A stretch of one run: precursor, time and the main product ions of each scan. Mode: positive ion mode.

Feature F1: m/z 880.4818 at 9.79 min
104.108 6
118.070 6
157.102 6
160.104 6
184.081 8
267.998 14
284.004 11
300.291 13
305.982 36
306.979 12
353.156 6
385.221 6
385.274 100
386.272 8
506.244 7
554.537 7
599.485 7
600.509 8
601.516 8
603.541 7
624.492 9
878.442 6

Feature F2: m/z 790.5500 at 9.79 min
135.114 6
164.009 16
177.165 8
179.114 7
184.071 100
185.068 9
337.272 27
374.224 6
460.741 6
487.188 5
599.507 12
604.542 15
606.377 6
651.510 7

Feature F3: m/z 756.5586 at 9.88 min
184.073 100
185.077 6
756.559 44

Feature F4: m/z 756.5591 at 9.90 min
184.072 100
185.075 5
756.563 42

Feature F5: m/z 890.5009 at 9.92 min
176.993 5
283.999 4
385.276 29
386.275 26
387.278 10
407.255 7
425.266 4
487.224 15
488.225 4
505.232 100
506.240 30
507.237 5
890.504 24

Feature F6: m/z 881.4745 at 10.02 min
93.070 4
184.075 5
305.981 10
311.243 4
385.206 5
385.275 100
386.280 11
831.500 5

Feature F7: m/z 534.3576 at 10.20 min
109.102 7
147.105 5
254.245 6
257.219 6
281.297 21
282.235 12
282.278 100
299.311 19
300.306 5
310.307 5

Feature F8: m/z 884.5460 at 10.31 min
131.085 7
145.101 4
201.127 4
213.163 4
269.221 4
283.993 5
311.233 15
385.273 100
386.274 26
387.281 5
505.244 5
695.501 4
831.499 5

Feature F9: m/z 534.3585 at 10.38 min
252.260 4
264.265 15
281.300 11
282.278 100
299.313 5

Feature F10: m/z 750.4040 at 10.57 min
148.997 5
177.093 5
185.073 6
187.149 5
206.076 5
232.899 5
597.664 5
613.541 5
709.307 12
709.379 100
710.385 40
711.307 9
711.377 44
712.379 22
746.581 5

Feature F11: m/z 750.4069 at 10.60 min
109.106 6
138.980 6
164.923 5
184.886 5
583.473 9
606.511 5
709.381 100
710.381 55
711.381 66
712.388 14
713.410 6

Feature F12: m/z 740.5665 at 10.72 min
91.055 8
115.077 6
119.087 6
129.052 6
142.941 11
162.905 8
164.830 6
164.921 100
287.246 6
313.279 7
314.119 6
332.853 6
362.833 6
369.350 7
603.543 9
740.558 15

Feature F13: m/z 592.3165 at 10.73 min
112.039 5
123.050 12
142.938 100
164.921 4
511.279 11

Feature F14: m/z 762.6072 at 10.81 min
142.934 13
164.920 10
184.072 100
185.080 9
224.876 8
240.095 6
264.271 13
282.277 17
283.282 8
300.054 9
300.288 10
313.291 5
428.975 5
496.889 6
564.531 10
582.547 42
583.552 15
584.548 7
594.505 6
600.548 10
643.496 5
643.543 9

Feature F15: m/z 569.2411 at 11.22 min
132.987 5
142.940 18
147.117 6
160.932 5
164.919 100
185.044 5
187.985 5
243.100 6
256.817 6
511.265 9
512.280 6

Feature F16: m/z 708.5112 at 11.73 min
439.199 13
495.266 85
496.268 24
551.328 100
552.333 35
553.318 4
553.350 4
607.387 85
608.399 29
609.392 6
663.457 41
664.454 24
665.461 4

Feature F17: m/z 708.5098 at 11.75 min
439.202 8
495.266 75
496.269 21
551.327 100
552.332 37
553.332 7
607.389 83
608.396 33
609.399 7
663.453 55
664.455 23
665.458 5

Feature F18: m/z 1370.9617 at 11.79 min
607.353 5
663.449 22
664.438 12
708.406 6
708.509 100
708.634 4
709.507 21
710.526 8

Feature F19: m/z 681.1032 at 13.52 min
106.950 7
132.088 8
201.127 6
244.161 7
298.901 5
343.805 7
365.829 6
416.210 6
442.877 5
467.843 6
487.209 6
494.679 5
496.674 7
510.948 6
535.310 5
555.072 8
621.959 10
622.034 100
623.030 14

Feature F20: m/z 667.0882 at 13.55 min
393.986 5
476.002 4
540.000 11
621.960 12
622.031 100
623.031 11

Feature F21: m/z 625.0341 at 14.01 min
455.983 4
475.996 5
477.991 7
540.006 15
622.028 100
623.034 23

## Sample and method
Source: Mus musculus
Mass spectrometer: maXis
Preparation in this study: Frozen tissue extracted with methanol-water (7:3), sulfadimethoxine internal standard; reverse phase C18 LC, ESI positive, maXis Impact HD QTOF.
Sample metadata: material: jejunum; health: healthy; background: antibiotic treated (ampicillin, vancomycin, neomycin, metronidazole); treatment: vehicle gavage; extract: methanol-water (7:3); method: C18 reverse phase, ESI positive, maXis Impact HD
Data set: Antibiotic Mice All Tissue
Keywords: Antibiotics, Bile Acids, Mice tissue
